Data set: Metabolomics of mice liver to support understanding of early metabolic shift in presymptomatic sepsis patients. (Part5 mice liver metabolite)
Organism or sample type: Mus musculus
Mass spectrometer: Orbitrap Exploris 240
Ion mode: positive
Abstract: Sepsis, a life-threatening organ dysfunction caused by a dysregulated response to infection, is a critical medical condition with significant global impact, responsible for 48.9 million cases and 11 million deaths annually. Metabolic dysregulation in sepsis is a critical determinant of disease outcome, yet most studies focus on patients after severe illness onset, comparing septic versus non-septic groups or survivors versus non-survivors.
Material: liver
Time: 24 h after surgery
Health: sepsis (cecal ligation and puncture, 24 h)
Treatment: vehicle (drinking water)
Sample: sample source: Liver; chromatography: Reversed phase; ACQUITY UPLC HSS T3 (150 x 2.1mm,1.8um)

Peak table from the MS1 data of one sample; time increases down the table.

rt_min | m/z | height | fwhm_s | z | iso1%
6.72 | 713.383 | 1.1e5 | 4 | - | -
6.72 | 117.055 | 1.0e5 | 13 | - | -
6.72 | 627.345 | 1.0e5 | 4 | - | -
6.72 | 129.091 | 9.6e4 | 6 | - | -
6.73 | 318.181 | 6.5e5 | 3 | - | -
6.73 | 186.149 | 4.9e5 | 3 | - | -
6.73 | 357.215 | 4.4e5 | 3 | 2 | 46
6.73 | 703.610 | 3.9e5 | 4 | 2 | 51
6.73 | 422.582 | 3.4e5 | 3 | - | -
6.73 | 728.871 | 3.3e5 | 4 | 2 | 46
6.73 | 306.191 | 3.1e5 | 3 | - | -
6.73 | 713.423 | 2.9e5 | 3 | 1 | 44
6.73 | 729.123 | 2.3e5 | 3 | - | -
6.73 | 703.357 | 2.3e5 | 4 | 2 | 134
6.73 | 407.265 | 2.2e5 | 3 | - | -
6.73 | 730.404 | 1.8e5 | 3 | - | -
6.73 | 578.338 | 1.7e5 | 3 | - | -
6.73 | 697.125 | 1.3e5 | 3 | - | -
6.75 | 263.142 | 7.2e5 | 2 | - | -
6.75 | 261.144 | 6.1e5 | 3 | - | -
6.75 | 480.587 | 5.3e5 | 3 | 3 | 83
6.75 | 206.154 | 4.6e5 | 3 | - | -
6.75 | 593.667 | 4.6e5 | 3 | 3 | 93
6.75 | 536.289 | 4.5e5 | 3 | - | -
6.75 | 309.181 | 3.3e5 | 3 | - | -
6.75 | 123.117 | 2.9e5 | 3 | - | -
6.75 | 937.476 | 2.7e5 | 3 | 3 | 118
6.75 | 107.085 | 2.5e5 | 4 | - | -
6.75 | 755.897 | 2.5e5 | 3 | 2 | 66
6.75 | 971.492 | 2.1e5 | 3 | - | -
6.75 | 551.317 | 1.7e5 | 3 | - | -
6.75 | 743.395 | 1.4e5 | 3 | - | -
6.75 | 209.115 | 1.4e5 | 3 | - | -
6.75 | 285.122 | 9.6e4 | 4 | - | -
6.75 | 151.112 | 9.5e4 | 4 | - | -
6.76 | 180.102 | 1.0e6 | 3 | - | -
6.76 | 566.809 | 6.2e5 | 4 | 2 | 59
6.76 | 132.102 | 5.4e5 | 3 | - | -
6.76 | 588.018 | 5.3e5 | 3 | 3 | 90
6.76 | 340.260 | 5.2e5 | 3 | - | -
6.76 | 710.439 | 5.1e5 | 3 | 2 | 92
6.76 | 529.282 | 4.9e5 | 3 | 2 | 61
6.76 | 243.170 | 4.9e5 | 3 | - | -
6.76 | 604.352 | 4.4e5 | 3 | 2 | 69
6.76 | 473.961 | 3.4e5 | 3 | 3 | 73
6.76 | 245.150 | 3.1e5 | 3 | - | -
6.76 | 577.332 | 2.8e5 | 3 | - | -
6.76 | 460.275 | 2.6e5 | 3 | - | -
6.76 | 764.917 | 2.4e5 | 3 | 2 | 86
6.76 | 790.180 | 2.2e5 | 3 | - | -
6.76 | 722.000 | 2.1e5 | 3 | - | -
6.76 | 490.288 | 1.7e5 | 3 | - | -
6.76 | 408.249 | 1.2e5 | 3 | - | -
6.76 | 736.386 | 1.2e5 | 3 | - | -
6.76 | 166.086 | 1.1e5 | 10 | - | -
6.76 | 169.122 | 1.1e5 | 10 | - | -
6.76 | 85.065 | 1.0e5 | 45 | - | -
6.76 | 114.055 | 9.5e4 | 3 | - | -
6.76 | 123.092 | 9.0e4 | 9 | - | -
6.76 | 502.777 | 8.8e4 | 3 | - | -
6.77 | 519.720 | 8.3e5 | 3 | 2 | 54
6.77 | 634.682 | 6.9e5 | 3 | 3 | 74
6.77 | 301.152 | 6.6e5 | 3 | - | -
6.77 | 588.995 | 6.0e5 | 3 | 3 | 100
6.77 | 315.105 | 3.9e5 | 6 | - | -
6.77 | 233.102 | 3.5e5 | 5 | - | -
6.77 | 310.150 | 3.3e5 | 5 | - | -
6.77 | 626.388 | 2.9e5 | 2 | - | -
6.77 | 393.731 | 2.9e5 | 3 | - | -
6.77 | 800.430 | 2.8e5 | 3 | - | -
6.77 | 117.091 | 2.5e5 | 7 | - | -
6.77 | 799.759 | 2.2e5 | 3 | - | -
6.77 | 143.107 | 2.1e5 | 22 | - | -
6.77 | 880.846 | 2.0e5 | 3 | - | -
6.77 | 580.826 | 1.8e5 | 5 | - | -
6.77 | 734.374 | 1.7e5 | 3 | - | -
6.77 | 790.431 | 1.6e5 | 3 | - | -
6.77 | 276.116 | 9.0e4 | 4 | - | -
6.78 | 550.002 | 8.3e5 | 3 | 3 | 91
6.78 | 303.131 | 5.5e5 | 3 | - | -
6.78 | 660.885 | 4.9e5 | 3 | 2 | 40
6.78 | 472.782 | 4.4e5 | 3 | 2 | 50
6.78 | 660.634 | 4.2e5 | 3 | 2 | 112
6.78 | 515.255 | 3.9e5 | 3 | 2 | 41
6.78 | 362.208 | 3.8e5 | 3 | - | -
6.78 | 435.272 | 2.3e5 | 3 | - | -
6.78 | 293.123 | 2.3e5 | 5 | - | -
6.78 | 571.796 | 2.2e5 | 3 | - | -
6.78 | 613.333 | 1.9e5 | 3 | - | -
6.78 | 528.709 | 1.6e5 | 3 | - | -
6.79 | 530.330 | 5.7e5 | 3 | 1 | 30
6.79 | 215.125 | 2.8e5 | 5 | - | -
6.79 | 498.292 | 1.9e5 | 3 | - | -
6.79 | 652.014 | 1.9e5 | 6 | - | -
6.79 | 346.324 | 1.9e5 | 3 | 3 | 90
6.79 | 645.347 | 1.2e5 | 3 | - | -
6.79 | 623.838 | 1.2e5 | 3 | - | -
6.79 | 682.664 | 1.1e5 | 5 | - | -
6.80 | 401.276 | 7.0e5 | 3 | - | -
6.80 | 306.145 | 6.9e5 | 3 | - | -
6.80 | 640.327 | 6.1e5 | 3 | - | -
6.80 | 677.858 | 4.9e5 | 3 | 2 | 68
6.80 | 193.143 | 4.6e5 | 6 | - | -
6.80 | 572.815 | 2.9e5 | 3 | 2 | 66
6.80 | 299.139 | 2.7e5 | 4 | - | -
6.80 | 423.258 | 2.6e5 | 3 | - | -
6.80 | 328.233 | 1.5e5 | 4 | - | -
6.80 | 688.848 | 1.3e5 | 3 | - | -
6.80 | 764.411 | 1.3e5 | 3 | - | -
6.81 | 330.239 | 9.2e5 | 3 | 1 | 15
6.81 | 318.181 | 8.2e5 | 3 | - | -
6.81 | 565.315 | 4.9e5 | 3 | 3 | 113
6.81 | 643.661 | 3.7e5 | 3 | 3 | 114
6.81 | 628.785 | 3.6e5 | 3 | 2 | 64
6.81 | 316.212 | 3.6e5 | 3 | - | -
6.81 | 500.308 | 3.4e5 | 3 | - | -
6.81 | 352.221 | 3.0e5 | 3 | - | -
6.81 | 521.970 | 2.0e5 | 3 | 3 | 72
6.81 | 88.022 | 1.5e5 | 3 | - | -
6.81 | 188.093 | 1.4e5 | 3 | - | -
6.81 | 488.308 | 1.3e5 | 3 | - | -
6.81 | 311.207 | 1.3e5 | 6 | - | -
6.82 | 847.468 | 5.9e5 | 3 | 2 | 98
6.82 | 681.705 | 5.6e5 | 3 | 3 | 115
6.82 | 839.473 | 4.7e5 | 3 | 2 | 84
6.82 | 533.314 | 3.2e5 | 3 | 3 | 100
6.82 | 773.421 | 1.9e5 | 3 | - | -
6.82 | 835.450 | 1.7e5 | 3 | - | -
6.82 | 127.075 | 1.1e5 | 19 | - | -
6.82 | 143.070 | 1.0e5 | 3 | - | -
6.82 | 394.233 | 1.0e5 | 5 | - | -
6.83 | 249.127 | 9.7e5 | 3 | - | -
6.83 | 608.386 | 8.7e5 | 3 | 1 | 31
6.83 | 188.128 | 7.0e5 | 3 | - | -
6.83 | 495.821 | 5.9e5 | 3 | 2 | 54
6.83 | 556.801 | 4.3e5 | 3 | - | -
6.83 | 152.107 | 2.6e5 | 3 | - | -
6.83 | 718.882 | 2.3e5 | 3 | 1 | 43
6.83 | 696.797 | 2.2e5 | 3 | - | -
6.83 | 372.189 | 2.2e5 | 5 | - | -
6.83 | 304.696 | 2.2e5 | 3 | - | -
6.83 | 125.096 | 2.1e5 | 13 | - | -
6.83 | 653.067 | 2.0e5 | 3 | - | -
6.83 | 603.345 | 1.9e5 | 3 | - | -
6.83 | 399.696 | 1.6e5 | 3 | - | -
6.83 | 792.192 | 1.5e5 | 3 | - | -
6.83 | 792.291 | 1.4e5 | 3 | - | -
6.83 | 710.913 | 1.2e5 | 3 | - | -
6.83 | 762.414 | 1.0e5 | 5 | - | -
6.84 | 301.152 | 7.9e5 | 3 | - | -
6.84 | 569.986 | 4.8e5 | 3 | 3 | 103
6.84 | 854.476 | 4.2e5 | 3 | 2 | 94
6.84 | 714.902 | 3.9e5 | 3 | 2 | 66
6.84 | 652.733 | 3.6e5 | 3 | - | -
6.84 | 652.347 | 2.4e5 | 3 | - | -
6.84 | 153.091 | 2.4e5 | 8 | - | -
6.84 | 604.344 | 2.4e5 | 3 | - | -
6.84 | 202.144 | 2.2e5 | 3 | - | -
6.84 | 498.832 | 2.1e5 | 3 | - | -
6.84 | 214.144 | 2.0e5 | 3 | - | -
6.84 | 390.731 | 1.7e5 | 3 | - | -
6.84 | 142.123 | 1.7e5 | 3 | - | -
6.84 | 572.339 | 1.7e5 | 4 | - | -
6.84 | 135.080 | 1.5e5 | 3 | - | -
6.84 | 696.595 | 1.5e5 | 3 | - | -
6.84 | 673.991 | 8.6e4 | 3 | - | -
6.86 | 290.150 | 7.3e5 | 3 | - | -
6.86 | 515.737 | 3.6e5 | 3 | - | -
6.86 | 387.260 | 3.2e5 | 3 | - | -
6.86 | 232.154 | 3.0e5 | 3 | - | -
6.86 | 312.132 | 2.5e5 | 3 | - | -
6.86 | 793.959 | 1.7e5 | 3 | - | -
6.86 | 154.123 | 1.1e5 | 5 | - | -
6.86 | 832.459 | 9.2e4 | 7 | - | -
6.87 | 226.141 | 1.1e6 | 4 | 1 | 12
6.87 | 514.335 | 1.0e6 | 3 | - | -
6.87 | 155.107 | 9.7e5 | 5 | 1 | 9
6.87 | 320.161 | 8.9e5 | 3 | - | -
6.87 | 194.115 | 6.6e5 | 4 | - | -
6.87 | 623.317 | 6.6e5 | 3 | 2 | 82
6.87 | 504.787 | 5.3e5 | 3 | - | -
6.87 | 173.117 | 5.2e5 | 4 | - | -
6.87 | 664.304 | 4.6e5 | 3 | 2 | 74
6.87 | 342.239 | 4.4e5 | 3 | - | -
6.87 | 583.305 | 4.3e5 | 3 | 2 | 64
6.87 | 472.313 | 3.1e5 | 3 | - | -
6.87 | 571.354 | 3.0e5 | 4 | - | -
6.87 | 793.708 | 2.2e5 | 3 | - | -
6.87 | 722.930 | 2.1e5 | 3 | 2 | 107
6.87 | 668.112 | 1.5e5 | 3 | - | -
6.87 | 137.096 | 1.0e5 | 5 | - | -
6.88 | 652.412 | 5.7e5 | 3 | - | -
6.88 | 109.101 | 3.4e5 | 5 | - | -
6.88 | 556.320 | 3.1e5 | 3 | - | -
6.88 | 326.709 | 3.1e5 | 3 | - | -
6.88 | 505.949 | 2.8e5 | 3 | 3 | 80
6.88 | 413.276 | 2.5e5 | 3 | - | -
6.88 | 883.459 | 2.3e5 | 3 | 3 | 80
6.88 | 521.239 | 2.1e5 | 3 | - | -
6.88 | 335.223 | 2.0e5 | 3 | - | -
6.88 | 435.215 | 1.8e5 | 3 | - | -
6.88 | 758.919 | 1.7e5 | 5 | - | -
6.88 | 548.328 | 1.4e5 | 4 | - | -
6.88 | 617.329 | 1.4e5 | 3 | - | -
6.88 | 287.148 | 1.3e5 | 5 | - | -
6.88 | 187.133 | 1.1e5 | 3 | - | -
6.88 | 735.407 | 9.9e4 | 3 | - | -
6.89 | 757.144 | 5.5e5 | 3 | 2 | 51
6.89 | 873.485 | 5.3e5 | 3 | 2 | 91
6.89 | 718.721 | 5.0e5 | 3 | 3 | 103
6.89 | 443.287 | 4.9e5 | 3 | - | -
6.89 | 761.089 | 4.2e5 | 3 | 3 | 108
6.89 | 575.353 | 3.8e5 | 3 | - | -
6.89 | 571.319 | 3.4e5 | 3 | 2 | 41
6.89 | 756.895 | 3.1e5 | 3 | 1 | 64
6.89 | 781.210 | 2.4e5 | 3 | - | -
6.89 | 373.245 | 2.4e5 | 4 | - | -
6.89 | 364.223 | 2.2e5 | 7 | - | -
6.89 | 403.234 | 2.2e5 | 3 | - | -
6.89 | 781.097 | 2.0e5 | 3 | 3 | 82
6.89 | 372.259 | 1.6e5 | 4 | - | -
6.89 | 878.605 | 1.5e5 | 3 | - | -
6.89 | 708.070 | 1.4e5 | 3 | - | -
6.89 | 113.096 | 9.4e4 | 3 | - | -
6.90 | 696.870 | 4.8e5 | 3 | 2 | 74
6.90 | 757.395 | 4.8e5 | 3 | - | -
6.90 | 381.211 | 4.4e5 | 3 | - | -
6.90 | 140.107 | 4.3e5 | 3 | - | -
6.90 | 95.085 | 4.1e5 | 4 | - | -
6.90 | 241.068 | 2.8e5 | 3 | - | -
6.90 | 316.223 | 2.5e5 | 7 | - | -
6.90 | 709.385 | 2.0e5 | 4 | - | -
6.90 | 759.799 | 1.5e5 | 3 | - | -
6.90 | 403.255 | 9.1e4 | 5 | - | -
6.91 | 309.181 | 1.0e6 | 3 | - | -
6.91 | 456.282 | 9.7e5 | 3 | - | -
6.91 | 357.236 | 4.1e5 | 3 | - | -
6.91 | 331.163 | 3.4e5 | 3 | - | -
6.91 | 592.359 | 2.8e5 | 3 | - | -
6.91 | 772.112 | 1.3e5 | 5 | - | -
6.91 | 332.218 | 1.1e5 | 7 | - | -
6.92 | 784.752 | 5.7e5 | 2 | 3 | 133
6.92 | 696.438 | 4.7e5 | 3 | - | -
6.92 | 173.081 | 4.2e5 | 3 | - | -
6.92 | 348.722 | 3.7e5 | 3 | - | -
6.92 | 234.134 | 2.7e5 | 3 | - | -
6.92 | 283.142 | 2.5e5 | 3 | - | -
6.92 | 213.160 | 2.3e5 | 3 | - | -
6.92 | 819.958 | 2.0e5 | 5 | - | -
6.92 | 374.228 | 1.3e5 | 4 | - | -
6.92 | 756.395 | 1.1e5 | 9 | - | -
6.93 | 665.380 | 5.2e5 | 3 | 3 | 109
6.93 | 463.726 | 4.5e5 | 3 | 2 | 56
6.93 | 656.349 | 2.5e5 | 3 | - | -
6.93 | 864.098 | 1.9e5 | 2 | - | -
6.93 | 665.859 | 1.7e5 | 4 | - | -
6.94 | 276.181 | 1.1e6 | 3 | - | -
6.94 | 540.213 | 1.1e6 | 3 | - | -
6.94 | 379.249 | 6.1e5 | 3 | - | -
6.94 | 360.213 | 5.2e5 | 3 | - | -
6.94 | 733.085 | 4.0e5 | 3 | 3 | 119
6.94 | 690.046 | 3.9e5 | 3 | 3 | 77
6.94 | 343.165 | 3.5e5 | 5 | - | -
6.94 | 526.300 | 3.1e5 | 3 | 2 | 60
6.94 | 370.736 | 2.8e5 | 3 | 2 | 52
6.94 | 399.260 | 2.1e5 | 3 | - | -
6.94 | 878.477 | 1.7e5 | 5 | 2 | 107
6.94 | 87.044 | 1.4e5 | 15 | - | -
6.94 | 408.251 | 1.4e5 | 4 | - | -
6.94 | 435.260 | 1.4e5 | 5 | - | -
6.94 | 237.170 | 1.2e5 | 7 | - | -
6.96 | 530.830 | 6.2e5 | 3 | - | -
6.96 | 294.179 | 4.8e5 | 3 | - | -
6.96 | 227.175 | 3.9e5 | 3 | - | -
6.96 | 662.855 | 3.6e5 | 3 | 2 | 89
6.96 | 585.988 | 3.3e5 | 3 | 3 | 106
6.96 | 272.197 | 3.0e5 | 3 | - | -
6.96 | 661.879 | 2.3e5 | 5 | - | -
6.96 | 498.804 | 2.3e5 | 4 | 2 | 52
6.96 | 594.016 | 2.2e5 | 3 | - | -
6.96 | 615.564 | 1.9e5 | 3 | - | -
6.97 | 180.102 | 7.1e5 | 3 | - | -
6.97 | 768.953 | 6.6e5 | 3 | - | -
6.97 | 933.466 | 4.4e5 | 3 | - | -
6.97 | 933.230 | 4.4e5 | 5 | - | -
6.97 | 933.286 | 4.0e5 | 3 | - | -
6.97 | 768.702 | 3.6e5 | 3 | 2 | 136
6.97 | 453.344 | 3.2e5 | 3 | - | -
6.97 | 769.455 | 2.7e5 | 3 | - | -
6.97 | 115.075 | 2.5e5 | 16 | - | -
6.97 | 317.125 | 1.9e5 | 5 | - | -
6.97 | 933.698 | 1.8e5 | 3 | - | -
6.97 | 934.513 | 1.7e5 | 3 | - | -
6.97 | 689.354 | 1.6e5 | 5 | - | -
6.97 | 798.413 | 1.5e5 | 3 | - | -
6.98 | 440.265 | 7.6e5 | 3 | 2 | 52
6.98 | 401.262 | 7.3e5 | 3 | 2 | 33
6.98 | 435.240 | 7.2e5 | 3 | - | -
6.98 | 536.338 | 5.8e5 | 2 | - | -
6.98 | 639.848 | 4.7e5 | 3 | 2 | 53
6.98 | 415.292 | 4.5e5 | 3 | - | -
6.98 | 514.324 | 4.4e5 | 3 | - | -
6.98 | 933.346 | 4.3e5 | 3 | - | -
6.98 | 933.525 | 3.7e5 | 3 | - | -
6.98 | 497.790 | 2.9e5 | 3 | - | -
6.98 | 84.960 | 2.1e5 | 101 | - | -
6.98 | 771.405 | 2.1e5 | 4 | - | -
6.98 | 197.117 | 9.6e4 | 9 | - | -
6.99 | 311.142 | 5.3e5 | 3 | - | -
6.99 | 350.207 | 3.9e5 | 3 | - | -
6.99 | 933.406 | 3.6e5 | 5 | - | -
6.99 | 666.379 | 1.9e5 | 5 | - | -
6.99 | 933.585 | 1.9e5 | 4 | - | -
6.99 | 831.594 | 1.6e5 | 7 | - | -
6.99 | 632.336 | 1.5e5 | 3 | - | -
6.99 | 116.986 | 1.5e5 | 68 | - | -
6.99 | 842.444 | 1.4e5 | 3 | 3 | 116
6.99 | 760.396 | 1.2e5 | 3 | - | -
7.00 | 763.172 | 1.1e6 | 3 | - | -
7.00 | 763.633 | 1.0e6 | 3 | - | -
7.00 | 901.929 | 1.0e6 | 3 | - | -
7.00 | 827.184 | 9.8e5 | 3 | - | -
7.00 | 618.098 | 9.7e5 | 2 | 1 | 34
7.00 | 344.255 | 9.5e5 | 3 | - | -
7.00 | 709.016 | 9.5e5 | 3 | - | -
7.00 | 823.796 | 9.1e5 | 3 | 3 | 107
7.00 | 902.110 | 8.9e5 | 3 | - | -
7.00 | 826.603 | 8.4e5 | 3 | - | -
7.00 | 901.747 | 7.9e5 | 3 | - | -
7.00 | 763.090 | 7.4e5 | 5 | - | -
7.00 | 708.946 | 7.3e5 | 3 | - | -
7.00 | 708.804 | 7.1e5 | 3 | - | -
7.00 | 708.874 | 6.9e5 | 3 | - | -
7.00 | 763.709 | 6.9e5 | 3 | - | -
7.00 | 902.200 | 6.4e5 | 3 | - | -
7.00 | 827.268 | 5.6e5 | 4 | - | -
7.00 | 708.733 | 5.5e5 | 3 | - | -
7.00 | 618.888 | 5.3e5 | 3 | 2 | 73
7.00 | 902.291 | 4.7e5 | 3 | - | -
7.00 | 763.786 | 4.2e5 | 3 | 1 | 27
7.00 | 537.838 | 3.9e5 | 3 | - | -
7.00 | 902.383 | 3.9e5 | 3 | - | -
7.00 | 709.089 | 3.9e5 | 3 | - | -
7.00 | 366.237 | 3.9e5 | 3 | - | -
7.00 | 709.161 | 3.8e5 | 3 | - | -
7.00 | 767.550 | 3.8e5 | 3 | - | -
7.00 | 724.424 | 3.2e5 | 3 | - | -
7.00 | 765.171 | 3.1e5 | 3 | - | -
7.00 | 826.519 | 3.1e5 | 3 | - | -
7.00 | 828.934 | 3.1e5 | 3 | - | -
7.00 | 831.509 | 3.0e5 | 3 | - | -
7.00 | 767.393 | 2.8e5 | 5 | - | -
7.00 | 662.343 | 2.6e5 | 3 | - | -
7.00 | 767.474 | 2.5e5 | 3 | - | -
7.00 | 712.656 | 2.3e5 | 4 | - | -
7.00 | 872.267 | 2.0e5 | 3 | - | -
7.00 | 831.680 | 1.8e5 | 3 | - | -
7.00 | 902.474 | 1.8e5 | 3 | - | -
7.00 | 557.283 | 1.7e5 | 3 | - | -
7.00 | 141.102 | 9.8e4 | 61 | - | -
7.01 | 423.275 | 8.8e5 | 3 | 2 | 46
7.01 | 299.110 | 5.5e5 | 3 | - | -
7.01 | 626.949 | 5.4e5 | 3 | - | -
7.01 | 113.060 | 3.5e5 | 109 | - | -
7.01 | 277.128 | 3.4e5 | 3 | - | -
7.01 | 763.019 | 2.6e5 | 3 | - | -
7.01 | 783.805 | 2.5e5 | 3 | - | -
7.01 | 195.099 | 2.5e5 | 3 | - | -
7.01 | 763.864 | 2.0e5 | 3 | - | -
7.01 | 789.426 | 1.7e5 | 5 | - | -
7.01 | 281.196 | 1.6e5 | 5 | - | -
7.01 | 753.411 | 1.3e5 | 3 | - | -
7.02 | 783.685 | 1.0e6 | 3 | 2 | 50
7.02 | 783.936 | 9.3e5 | 4 | - | -
7.02 | 627.149 | 8.5e5 | 4 | - | -
7.02 | 627.350 | 8.0e5 | 3 | - | -
7.02 | 227.212 | 5.9e5 | 3 | - | -
7.02 | 783.434 | 5.4e5 | 3 | - | -
7.02 | 627.550 | 5.0e5 | 3 | - | -
7.02 | 390.740 | 4.1e5 | 3 | - | -
7.02 | 294.215 | 2.6e5 | 3 | - | -
7.02 | 627.751 | 2.3e5 | 3 | - | -
7.02 | 522.792 | 2.2e5 | 3 | - | -
7.02 | 752.748 | 1.2e5 | 4 | - | -
7.03 | 563.809 | 7.2e5 | 3 | 2 | 73
7.03 | 762.415 | 5.4e5 | 3 | 3 | 118
7.03 | 847.450 | 5.4e5 | 3 | 3 | 156
7.03 | 212.176 | 2.9e5 | 3 | - | -
7.03 | 509.274 | 2.8e5 | 2 | - | -
7.03 | 747.421 | 2.6e5 | 3 | - | -
7.03 | 802.441 | 2.1e5 | 3 | - | -
7.03 | 747.220 | 1.9e5 | 3 | - | -
7.03 | 522.960 | 1.8e5 | 3 | - | -
7.03 | 99.044 | 1.4e5 | 11 | - | -
7.03 | 116.107 | 1.4e5 | 3 | - | -
7.04 | 529.330 | 1.1e6 | 3 | 2 | 57
7.04 | 787.189 | 9.0e5 | 3 | 2 | 51
7.04 | 629.953 | 8.4e5 | 3 | - | -
7.04 | 630.153 | 8.1e5 | 3 | - | -
7.04 | 445.288 | 7.6e5 | 3 | 2 | 54
